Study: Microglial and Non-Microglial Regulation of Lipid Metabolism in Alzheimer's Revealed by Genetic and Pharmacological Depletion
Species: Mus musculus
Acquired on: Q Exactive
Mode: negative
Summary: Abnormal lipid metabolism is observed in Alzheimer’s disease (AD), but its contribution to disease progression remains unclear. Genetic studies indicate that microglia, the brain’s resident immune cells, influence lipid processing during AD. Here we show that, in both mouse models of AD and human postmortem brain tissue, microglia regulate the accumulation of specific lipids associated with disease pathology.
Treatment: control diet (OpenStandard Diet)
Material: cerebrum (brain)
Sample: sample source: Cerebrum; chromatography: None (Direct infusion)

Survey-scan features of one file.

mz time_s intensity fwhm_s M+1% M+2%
844.559 9 3.5e4 4 - -
812.533 9 3.4e4 8 73 -
727.544 9 3.3e4 4 - -
841.530 9 3.0e4 4 - -
842.587 9 2.9e4 6 - -
809.550 9 2.9e4 5 - -
693.943 9 2.5e4 4 - -
723.453 9 2.5e4 4 - -
910.429 9 2.4e4 5 - -
876.584 9 1.8e4 3 - -
957.785 10 6.8e4 4 - -
664.345 10 6.7e4 5 - -
784.935 10 6.5e4 6 - -
764.521 10 5.5e4 4 52 -
723.494 10 5.2e4 3 - -
791.935 10 5.0e4 6 - -
741.378 10 4.9e4 5 - -
649.277 10 4.9e4 3 - -
751.000 10 4.8e4 4 - -
780.527 10 4.6e4 3 - -
723.261 10 3.7e4 4 - -
721.499 10 3.7e4 8 - -
786.390 10 3.6e4 3 - -
660.550 10 3.6e4 4 - -
749.407 10 3.3e4 6 - -
680.361 10 3.3e4 5 - -
670.459 10 3.2e4 4 - -
651.442 10 3.2e4 6 - -
943.799 10 2.9e4 4 - -
818.485 10 2.8e4 7 - -
723.977 10 2.4e4 4 - -
713.492 10 2.4e4 6 - -
962.969 10 2.4e4 8 - -
604.253 10 2.2e4 5 - -
592.450 10 2.2e4 4 - -
816.925 10 2.1e4 9 - -
692.528 10 2.1e4 4 - -
855.498 10 2.1e4 4 - -
611.283 10 2.0e4 4 - -
792.431 10 1.8e4 4 - -
